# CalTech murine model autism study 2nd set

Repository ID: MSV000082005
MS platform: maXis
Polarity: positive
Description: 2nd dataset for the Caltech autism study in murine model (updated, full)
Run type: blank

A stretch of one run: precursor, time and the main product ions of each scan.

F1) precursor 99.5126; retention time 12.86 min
74.9369, 7
79.0004, 8
79.9954, 5
88.0047, 27
96.0069, 8
97.0092, 100
97.0294, 22
98.0085, 19

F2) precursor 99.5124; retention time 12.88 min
79.0167, 10
87.9882, 18
88.0030, 30
88.0289, 11
92.9513, 13
97.0096, 100
97.0275, 21
98.0025, 23

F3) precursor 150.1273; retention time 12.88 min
84.0799, 9
104.9954, 10
116.9642, 10
128.0196, 20
133.1047, 6
133.9674, 7
134.0966, 18
135.1020, 14
140.9548, 10
146.0317, 13
150.1260, 100

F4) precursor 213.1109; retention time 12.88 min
88.9536, 4
111.0538, 5
120.0594, 5
130.0870, 24
143.0974, 4
149.0990, 4
150.9031, 5
151.9351, 5
158.0455, 5
166.9598, 7
171.1080, 5
171.9634, 5
177.1142, 3
190.9891, 4
213.1117, 100

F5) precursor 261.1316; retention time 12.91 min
87.0459, 11
90.9753, 10
99.0464, 6
149.0458, 10
158.9686, 14
162.1026, 8
168.0923, 5
184.8879, 10
188.0860, 6
189.0775, 6
194.0162, 8
204.1460, 8
208.8859, 14
209.0326, 8
217.1176, 6
217.9486, 13
219.1740, 6
221.0742, 10
228.8936, 7
235.8966, 6
248.1776, 9
256.8870, 7
259.1159, 5
261.1312, 100

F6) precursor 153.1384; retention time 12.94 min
83.0709, 12
84.0090, 5
96.0791, 12
130.9975, 7
133.9372, 15
143.9669, 8
153.1369, 100

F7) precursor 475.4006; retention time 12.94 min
90.9767, 13
107.9698, 10
134.0939, 13
137.0085, 19
138.0091, 7
139.0065, 7
141.1195, 8
152.9666, 8
153.0031, 25
154.0071, 12
154.9988, 11
155.0205, 34
156.0232, 8
171.0142, 53
172.0138, 18
222.1043, 7
223.0680, 12
223.1198, 16
233.1210, 7
239.1118, 30
267.2626, 8
269.0639, 8
288.9102, 8
294.9161, 7
369.7903, 13
391.3149, 8
422.8211, 8
431.3338, 12
433.7536, 12
435.0071, 9
447.2888, 8
472.2509, 9
472.3372, 7
473.3044, 23
473.3412, 12
475.3981, 100

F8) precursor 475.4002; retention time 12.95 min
80.9469, 7
137.0094, 9
140.0282, 8
153.0039, 17
154.0040, 13
154.9848, 7
155.0200, 24
156.0221, 9
157.0690, 6
171.0126, 86
175.0199, 10
206.8801, 7
214.9932, 12
223.1160, 20
224.1178, 7
239.1162, 24
244.9163, 7
271.0612, 12
294.9923, 6
316.1371, 9
341.1811, 7
345.1300, 6
391.3091, 22
392.8950, 6
421.2314, 7
422.3203, 8
426.0507, 7
434.1095, 8
440.7633, 6
455.7686, 8
470.3239, 6
472.3366, 19
472.8189, 11
473.2778, 16
473.3117, 17
475.4046, 100

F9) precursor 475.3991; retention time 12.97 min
96.0173, 6
118.9188, 5
121.0141, 20
137.0089, 9
140.0532, 6
153.0034, 30
154.0042, 7
155.0198, 22
162.9942, 6
171.0132, 56
172.0098, 7
182.8866, 5
182.9872, 8
203.0167, 5
214.9198, 5
223.1174, 25
227.0941, 7
240.1174, 6
276.0509, 5
296.8878, 5
307.8219, 6
308.8077, 6
327.1737, 7
351.8829, 5
369.7945, 5
370.8242, 6
375.0372, 7
401.6619, 5
402.7427, 7
419.1852, 5
422.8224, 5
428.8517, 5
472.3301, 15
473.2542, 11
473.3058, 29
475.3999, 100

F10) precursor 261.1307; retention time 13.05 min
85.0978, 8
117.0678, 5
118.9503, 8
123.9409, 14
148.0509, 7
153.0122, 7
176.0719, 4
189.0758, 6
192.9127, 6
195.9608, 5
201.0263, 6
206.1201, 6
210.8916, 5
213.0349, 6
215.9590, 6
219.0471, 7
220.0495, 6
221.9105, 4
222.9267, 6
224.1783, 9
230.1138, 6
236.9854, 6
241.9293, 4
252.9152, 5
254.0802, 6
255.9341, 4
261.1325, 100

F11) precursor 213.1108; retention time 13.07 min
80.9372, 6
83.0855, 17
85.0308, 9
96.9199, 8
98.9766, 7
130.0851, 23
132.0889, 4
135.1196, 15
138.0303, 10
144.0010, 7
151.9168, 7
151.9391, 6
154.9363, 13
155.0733, 8
165.0210, 8
166.1227, 12
167.0414, 8
169.9530, 5
170.1883, 6
171.9630, 6
178.9892, 9
186.0600, 6
188.9604, 8
190.9480, 9
195.1669, 6
209.0520, 7
210.9157, 9
213.1099, 100

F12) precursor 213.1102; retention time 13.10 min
83.0210, 12
83.0829, 10
113.0595, 7
114.0641, 6
130.0847, 39
131.0915, 8
148.0271, 13
149.9273, 5
154.1678, 7
156.8793, 11
158.9732, 10
162.0130, 13
167.0438, 11
170.1893, 5
171.9424, 6
172.1116, 4
172.9610, 7
173.0322, 8
177.1074, 9
187.0309, 10
188.9651, 7
191.0751, 5
191.9305, 7
211.0863, 11
213.1077, 100

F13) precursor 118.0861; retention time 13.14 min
116.9727, 17
117.9571, 13
117.9784, 3
118.0496, 2
118.0857, 100
118.1225, 3

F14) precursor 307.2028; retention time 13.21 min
80.9463, 19
82.0128, 11
138.0516, 12
140.9617, 15
174.9000, 11
186.9782, 11
202.8966, 50
210.9235, 12
220.1062, 15
220.9085, 53
225.8990, 16
238.9171, 36
241.9524, 12
243.9237, 30
246.8572, 16
247.1378, 17
250.0418, 12
261.9295, 52
274.1024, 13
275.0500, 12
277.0240, 12
279.0029, 14
283.0316, 12
283.1839, 17
284.1946, 21
290.0679, 11
291.2278, 12
291.2606, 13
292.6788, 14
294.1907, 17
295.8940, 13
304.7133, 11
305.0383, 12
305.1530, 100
305.2444, 26
305.3230, 12

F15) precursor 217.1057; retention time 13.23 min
80.9484, 7
90.9791, 4
133.9305, 13
135.9286, 8
151.9416, 16
153.9344, 11
166.0269, 3
169.9557, 5
169.9894, 3
171.8090, 2
172.1657, 2
174.9017, 4
176.0907, 3
177.0251, 3
188.0010, 3
191.0883, 5
192.8901, 4
192.9681, 7
193.0051, 4
197.0094, 4
201.1105, 4
211.0078, 3
217.1042, 100

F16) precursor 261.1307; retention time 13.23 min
83.0235, 7
123.9370, 21
147.0786, 11
175.1160, 11
178.9986, 11
186.0935, 7
189.0893, 9
216.1145, 13
218.9142, 8
227.0898, 9
228.8936, 13
230.8568, 6
233.8969, 10
237.8832, 12
237.9529, 10
245.0850, 8
245.1589, 7
248.8787, 9
254.9118, 8
256.8730, 6
261.1305, 100

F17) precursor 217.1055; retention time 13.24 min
74.9286, 3
116.9706, 4
116.9968, 5
121.0623, 3
133.9233, 3
133.9695, 4
135.9298, 10
146.9816, 3
149.1813, 2
151.9408, 11
151.9737, 2
152.9374, 5
153.9414, 9
157.0807, 4
158.1464, 6
160.1016, 3
170.0784, 5
170.9053, 3
171.9913, 4
174.9578, 12
176.9495, 4
188.0041, 6
192.9802, 6
193.0048, 5
199.1382, 4
200.0654, 5
200.1258, 2
201.1147, 5
217.1059, 100

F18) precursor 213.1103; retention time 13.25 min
82.9441, 5
85.9588, 8
123.1139, 5
130.0863, 30
132.0953, 13
149.9439, 9
161.8247, 8
168.9600, 7
193.0663, 10
195.0808, 4
195.1354, 16
200.9814, 6
208.0577, 4
209.9343, 6
213.1110, 100

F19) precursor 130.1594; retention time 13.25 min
84.0797, 31
85.0415, 10
97.0119, 27
98.0145, 8
109.0210, 9
119.0297, 5
119.9756, 9
120.0292, 9
128.0229, 12
130.1574, 100

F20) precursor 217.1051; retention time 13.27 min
80.9511, 5
125.9989, 7
133.9682, 5
134.0098, 5
134.8854, 9
134.9353, 4
135.9268, 10
146.9841, 6
148.0066, 3
151.9400, 4
152.1587, 5
159.0940, 5
170.9087, 5
171.9514, 3
174.9631, 6
185.8915, 8
191.1040, 5
192.9641, 13
199.1709, 5
210.9219, 11
215.0290, 5
217.1053, 100

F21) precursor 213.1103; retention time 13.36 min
82.9428, 11
84.9596, 8
111.0367, 11
130.0869, 51
140.1032, 8
146.9989, 12
170.1940, 13
171.1900, 10
213.1096, 100

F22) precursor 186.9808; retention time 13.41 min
117.9777, 9
119.9751, 74
121.9666, 10
122.9424, 9
127.9709, 9
129.9723, 19
130.9658, 8
133.9655, 6
139.0485, 10
140.9881, 7
141.9785, 10
143.9919, 6
145.9544, 26
146.9528, 9
146.9983, 11
159.9613, 10
160.0965, 10
161.9675, 9
163.0046, 11
163.1207, 10
163.9664, 100
170.1227, 11
174.0650, 13
180.9760, 5
181.0096, 10
181.9338, 10
181.9755, 55
183.9851, 22

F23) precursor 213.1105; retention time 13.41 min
83.0207, 5
85.0843, 9
96.9213, 4
130.0872, 34
131.0929, 11
132.8888, 6
133.9347, 8
136.0051, 8
148.9477, 9
151.9381, 5
155.0582, 6
167.9557, 5
172.0929, 6
172.9158, 6
190.9632, 6
194.1022, 6
195.0840, 7
213.1080, 100

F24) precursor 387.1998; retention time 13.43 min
89.0585, 4
90.9778, 18
115.0379, 4
137.0079, 5
153.0366, 6
177.1641, 6
182.0461, 5
191.0262, 4
205.0715, 4
216.9211, 4
222.8513, 3
226.0465, 4
256.8607, 4
279.1537, 5
281.0210, 5
284.0102, 4
284.1456, 3
284.6902, 5
291.8569, 4
300.9259, 4
311.8118, 4
312.8773, 4
324.9157, 4
331.0812, 4
339.3423, 5
341.1909, 10
344.7024, 5
353.1915, 5
363.0118, 3
371.2022, 3
380.8663, 6
381.8925, 7
384.9636, 4
385.2256, 20
385.2852, 14
387.2004, 100

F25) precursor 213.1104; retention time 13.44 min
85.0263, 7
116.9690, 6
119.0594, 6
130.0863, 35
143.9958, 13
148.9472, 6
167.9474, 6
169.9524, 6
170.0341, 9
170.0653, 11
171.0479, 7
179.1279, 9
195.1349, 5
213.1127, 100

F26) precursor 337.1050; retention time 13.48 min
156.1388, 9
170.0720, 13
188.0637, 7
195.1033, 10
203.1415, 14
220.1305, 8
237.2045, 9
242.8563, 8
256.9706, 10
264.1301, 11
272.9904, 12
275.1690, 9
275.6930, 13
277.2931, 10
280.1290, 9
284.1962, 21
285.0028, 9
285.6896, 10
296.2139, 8
297.0326, 7
303.3091, 10
304.1001, 9
305.6831, 5
317.0154, 13
319.2646, 5
321.1226, 8
321.3119, 5
324.1850, 5
327.1802, 11
335.1886, 11
335.2213, 7
337.1059, 100

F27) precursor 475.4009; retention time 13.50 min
80.9494, 19
99.9887, 7
118.9715, 7
121.0118, 14
137.0101, 57
139.0085, 19
139.0233, 16
152.9991, 41
155.0180, 21
156.0190, 13
157.0853, 8
170.9955, 8
171.0150, 15
172.0101, 8
173.0109, 10
183.0905, 14
190.9063, 10
223.1185, 13
224.1191, 21
242.0346, 7
265.0925, 11
289.9690, 8
316.0540, 7
323.1194, 8
351.9669, 10
352.1228, 14
381.1661, 10
409.7841, 8
417.9504, 11
431.8195, 7
469.8111, 9
472.3367, 12
473.1035, 8
473.2667, 30
473.3104, 45
475.3993, 100

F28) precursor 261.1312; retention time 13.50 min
90.9714, 17
116.9751, 11
134.0710, 8
143.9689, 7
165.9589, 7
190.9467, 8
193.0996, 7
201.0666, 5
205.0491, 8
213.2093, 11
214.0277, 7
216.0015, 5
220.8668, 7
238.0023, 8
238.8259, 9
241.8487, 8
251.9071, 7
252.9108, 5
261.1328, 100

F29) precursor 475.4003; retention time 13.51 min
91.0426, 7
107.0737, 11
137.0089, 13
153.0037, 38
154.0046, 12
155.0186, 23
158.9146, 6
171.0150, 81
173.0069, 6
208.9208, 6
223.1238, 14
224.1219, 14
239.1151, 12
242.2746, 7
248.0130, 7
261.0421, 6
275.1951, 9
280.8046, 6
286.0924, 9
314.8835, 6
352.6685, 7
360.0341, 6
366.9395, 9
381.1194, 8
391.3007, 11
397.1286, 7
428.8372, 7
431.8418, 11
434.3086, 8
440.8380, 9
464.1016, 8
472.2799, 7
472.3384, 14
473.2489, 14
473.3085, 45
475.3963, 100

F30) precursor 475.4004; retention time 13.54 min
80.9498, 7
119.9967, 10
131.0703, 10
135.0064, 9
137.0034, 14
141.0172, 11
148.9217, 8
155.0010, 7
155.0188, 14
157.1009, 8
162.9048, 8
169.9975, 10
171.0132, 61
172.0131, 16
190.0263, 8
190.9029, 8
206.8928, 7
225.0728, 10
239.1089, 20
259.9198, 7
265.0852, 13
272.9623, 8
276.8586, 12
306.8119, 10
306.9634, 9
341.0565, 9
349.1209, 10
357.0933, 8
407.2173, 8
433.2477, 11
436.4320, 15
472.2433, 9
472.3450, 10
473.3080, 52
473.4031, 10
475.3981, 100

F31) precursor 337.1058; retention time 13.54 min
80.9496, 10
82.9467, 8
83.0873, 7
84.9537, 8
135.0012, 8
141.1682, 6
144.0573, 9
162.9030, 7
169.1187, 7
191.0401, 7
212.9549, 6
214.9043, 7
227.0568, 6
254.0012, 6
268.0857, 8
268.9758, 13
275.1912, 13
278.1848, 11
284.2023, 19
284.6957, 14
293.7087, 10
295.7019, 10
296.2125, 13
302.0439, 7
304.3097, 7
315.7947, 9
317.2189, 8
317.6832, 7
319.2538, 6
326.3919, 14
328.2484, 9
329.9677, 7
330.8554, 6
335.2019, 10
335.2254, 6
337.1034, 100

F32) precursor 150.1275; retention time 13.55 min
80.9508, 7
82.9468, 5
91.0562, 7
110.0735, 8
128.0200, 6
133.0732, 4
135.1059, 11
146.0176, 5
150.1298, 100

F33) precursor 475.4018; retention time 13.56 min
133.0804, 8
137.0091, 17
138.8914, 12
152.9966, 20
154.9956, 13
155.0220, 41
157.9920, 13
171.0146, 65
172.0147, 29
174.9943, 11
176.9323, 9
182.1048, 9
192.0580, 12
223.1220, 38
239.0470, 9
239.1088, 9
305.1316, 9
310.1008, 8
312.1404, 10
316.0417, 8
317.0269, 8
318.0166, 16
357.0659, 8
391.3051, 27
392.3115, 11
427.9721, 12
433.8399, 11
434.8565, 10
435.0279, 9
436.2026, 9
472.3317, 25
473.1238, 10
473.2220, 8
473.2702, 22
473.3078, 27
475.4022, 100

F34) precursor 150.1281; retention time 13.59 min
91.0330, 34
91.0526, 32
123.0359, 33
124.9969, 16
128.0169, 52
134.0940, 20
135.1027, 100
146.0330, 23

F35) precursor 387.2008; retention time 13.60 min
79.9937, 7
80.9481, 14
90.9751, 4
95.0706, 4
147.0001, 7
182.0255, 6
192.9496, 7
213.0446, 4
220.9352, 8
224.9284, 5
228.8990, 4
230.9890, 4
283.1656, 5
303.0034, 7
309.9986, 4
337.6648, 5
339.3460, 4
341.1417, 4
341.2000, 6
342.1982, 12
342.9923, 4
344.7648, 4
347.8924, 5
350.8148, 4
353.2163, 5
366.8237, 6
367.0038, 8
367.7756, 6
368.2721, 5
373.2630, 4
376.2678, 4
384.2914, 7
385.1919, 8
385.2723, 40
385.3510, 5
387.2014, 100

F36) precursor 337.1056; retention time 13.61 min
85.1034, 5
99.0855, 7
129.0986, 9
132.0009, 8
168.9832, 6
184.8873, 6
193.1046, 7
194.9801, 5
207.1024, 5
208.1021, 8
213.1593, 8
219.9801, 6
220.2115, 10
225.0112, 5
237.1542, 5
250.7929, 5
260.0844, 5
269.9590, 5
270.8651, 8
279.1122, 7
288.9522, 5
292.7271, 6
293.1932, 9
293.6942, 9
297.9786, 9
310.8453, 4
312.0076, 4
319.2343, 5
319.2973, 9
322.8871, 6
323.2062, 5
329.2284, 7
334.2655, 9
335.1815, 5
335.2221, 31
337.1035, 100

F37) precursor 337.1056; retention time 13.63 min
80.9497, 11
83.0836, 18
97.0989, 8
110.1082, 10
123.0401, 8
127.0405, 13
183.9807, 11
191.1821, 5
200.9494, 7
224.9858, 10
226.0506, 9
240.2752, 10
250.8903, 6
252.8660, 8
273.1105, 12
275.1837, 9
275.9962, 8
277.9606, 7
278.8879, 7
284.1961, 7
284.6970, 8
286.8822, 7
295.1694, 5
296.1539, 6
299.2491, 6
301.1702, 8
319.0091, 6
319.2048, 6
319.2498, 12
329.1367, 7
331.1993, 9
335.1208, 11
335.1905, 11
335.2223, 21
335.3148, 11
337.1029, 100

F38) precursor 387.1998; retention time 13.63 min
80.9494, 6
107.9647, 4
115.9665, 3
139.9941, 6
162.9048, 6
163.0935, 3
217.0808, 4
220.0193, 4
220.8734, 6
220.9600, 4
220.9855, 4
281.2571, 5
285.1437, 3
295.1739, 4
302.8207, 3
304.9897, 4
305.1784, 4
317.0513, 5
318.9823, 3
324.8607, 5
333.9710, 7
339.2212, 5
340.3399, 3
341.1947, 9
342.1826, 3
344.0345, 3
358.9759, 6
362.0709, 3
369.0490, 4
373.7729, 4
380.0179, 4
385.1499, 5
385.1918, 5
385.2585, 38
385.2953, 24
387.1973, 100

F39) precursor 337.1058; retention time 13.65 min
83.0899, 5
85.1023, 7
95.0859, 8
119.0567, 8
123.0751, 6
125.1370, 8
143.1260, 6
145.0787, 6
156.0442, 10
156.1455, 7
163.0892, 6
175.9481, 10
212.0204, 7
220.9049, 5
235.1148, 12
252.9942, 12
267.7559, 6
278.1345, 7
284.7010, 10
287.8278, 8
289.9979, 7
290.1994, 5
291.1836, 5
295.7018, 8
301.0513, 6
314.9099, 8
332.8303, 8
334.9620, 6
335.1904, 10
335.2339, 9
335.2676, 11
337.1023, 100

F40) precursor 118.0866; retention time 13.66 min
76.9343, 5
118.0869, 100
